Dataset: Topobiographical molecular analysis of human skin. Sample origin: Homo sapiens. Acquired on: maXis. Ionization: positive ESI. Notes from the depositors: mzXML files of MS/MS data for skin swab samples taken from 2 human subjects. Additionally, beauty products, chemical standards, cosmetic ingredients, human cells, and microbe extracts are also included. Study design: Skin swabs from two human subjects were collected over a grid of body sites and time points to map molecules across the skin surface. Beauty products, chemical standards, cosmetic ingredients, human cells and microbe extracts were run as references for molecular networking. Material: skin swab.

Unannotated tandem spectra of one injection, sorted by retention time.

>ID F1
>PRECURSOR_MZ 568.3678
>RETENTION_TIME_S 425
102.066:27 / 133.083:31 / 177.109:30 / 196.152:13 / 221.135:31 / 265.163:24 / 287.197:14 / 325.695:17
344.233:13 / 377.212:21 / 442.710:15 / 500.344:14 / 514.847:13 / 556.896:77 / 557.391:59 / 557.889:21
559.876:14 / 560.368:18 / 565.410:100 / 565.911:86 / 566.172:13 / 566.413:89

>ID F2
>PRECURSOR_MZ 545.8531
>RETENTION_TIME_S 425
117.089:9 / 133.083:12 / 144.081:7 / 221.135:10 / 233.072:9 / 243.134:6 / 265.163:15 / 329.315:7
333.178:7 / 337.108:16 / 365.374:7 / 397.256:7 / 414.272:8 / 436.764:15 / 534.879:35 / 535.386:22
535.884:16 / 537.362:32 / 537.861:13 / 538.379:9 / 543.396:100 / 543.897:83

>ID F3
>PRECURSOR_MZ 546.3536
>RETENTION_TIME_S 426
102.066:13 / 168.107:14 / 177.111:29 / 190.123:12 / 233.079:12 / 254.134:12 / 324.204:13 / 337.103:31
356.716:13 / 365.195:13 / 385.247:16 / 406.747:14 / 534.880:44 / 535.385:16 / 535.885:36 / 537.355:42
537.864:32 / 542.900:14 / 543.395:100 / 543.897:65 / 544.287:17 / 544.399:43

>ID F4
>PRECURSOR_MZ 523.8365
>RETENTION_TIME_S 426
133.084:18 / 177.107:12 / 242.004:8 / 243.147:17 / 265.162:14 / 285.274:8 / 303.292:9 / 327.766:9
414.758:16 / 480.492:8 / 498.996:8 / 509.397:9 / 512.871:56 / 513.373:56 / 513.872:11 / 515.347:38
515.849:27 / 519.590:8 / 521.213:48 / 521.382:100 / 521.884:92 / 522.214:18

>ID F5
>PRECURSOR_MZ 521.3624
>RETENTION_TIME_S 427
118.088:5 / 133.082:16 / 146.091:5 / 155.099:5 / 195.804:5 / 199.120:5 / 265.168:8 / 306.249:8
327.758:10 / 353.213:7 / 371.236:5 / 414.760:8 / 415.265:10 / 419.218:7 / 512.870:100 / 513.368:46
513.873:5 / 514.384:13 / 515.346:32 / 515.849:12 / 516.350:14 / 519.363:6

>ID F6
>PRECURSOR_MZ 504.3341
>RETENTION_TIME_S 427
133.082:11 / 210.111:6 / 221.138:15 / 232.124:6 / 276.156:6 / 289.167:7 / 330.239:9 / 334.279:6
378.920:8 / 395.230:9 / 406.240:6 / 413.281:9 / 443.285:7 / 471.304:7 / 493.330:22 / 493.834:25
494.323:8 / 494.353:8 / 501.304:10 / 501.377:11 / 501.847:100 / 502.347:30

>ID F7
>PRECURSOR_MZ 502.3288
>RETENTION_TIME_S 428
133.084:13 / 177.088:16 / 177.111:12 / 178.088:8 / 210.112:10 / 221.137:29 / 243.150:10 / 254.140:12
265.161:8 / 285.278:10 / 384.228:10 / 393.247:11 / 481.259:9 / 490.855:100 / 491.358:73 / 491.856:41
493.334:70 / 493.835:33 / 494.341:13 / 499.370:75 / 499.872:95 / 500.372:50

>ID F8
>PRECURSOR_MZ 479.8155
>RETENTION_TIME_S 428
124.081:13 / 133.082:47 / 177.108:12 / 218.090:14 / 232.135:31 / 252.166:13 / 285.278:19 / 370.730:22
373.714:13 / 425.110:14 / 460.326:14 / 460.831:18 / 468.840:95 / 469.342:50 / 469.841:24 / 469.978:13
471.323:98 / 471.822:37 / 471.878:13 / 472.332:18 / 477.354:100 / 477.854:47

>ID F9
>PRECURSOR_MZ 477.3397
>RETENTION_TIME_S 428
89.056:8 / 133.083:12 / 146.092:7 / 166.090:9 / 189.055:8 / 254.143:13 / 274.179:8 / 310.201:8
339.718:8 / 362.217:9 / 370.730:22 / 373.210:7 / 377.217:9 / 424.811:8 / 460.339:8 / 468.840:100
469.343:64 / 469.846:21 / 470.352:10 / 471.322:58 / 471.821:19 / 472.332:8

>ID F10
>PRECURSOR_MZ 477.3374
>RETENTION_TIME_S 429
117.087:7 / 133.084:19 / 188.099:7 / 193.128:6 / 205.106:6 / 210.117:6 / 227.164:6 / 254.140:6
295.685:6 / 328.258:6 / 363.215:7 / 365.146:7 / 370.739:9 / 373.284:6 / 441.377:6 / 468.842:100
469.345:55 / 469.844:10 / 470.349:12 / 471.323:34 / 471.826:7 / 472.324:11

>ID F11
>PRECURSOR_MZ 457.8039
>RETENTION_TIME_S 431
112.084:12 / 124.082:12 / 133.084:16 / 141.111:16 / 243.146:17 / 340.207:14 / 351.197:19 / 358.189:10
371.787:16 / 374.251:11 / 377.203:12 / 414.070:17 / 440.366:15 / 441.337:12 / 446.830:59 / 447.328:49
447.832:31 / 449.205:12 / 449.309:100 / 449.812:62 / 455.345:43 / 455.840:26

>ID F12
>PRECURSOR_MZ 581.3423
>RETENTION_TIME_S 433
87.045:22 / 102.067:24 / 115.074:21 / 124.078:22 / 133.086:28 / 134.087:26 / 146.091:20 / 166.087:20
177.114:26 / 188.109:19 / 189.088:20 / 235.797:20 / 265.160:28 / 281.241:19 / 320.179:20 / 327.204:33
365.137:38 / 371.224:100 / 416.205:20 / 449.247:19 / 519.228:20 / 567.442:24
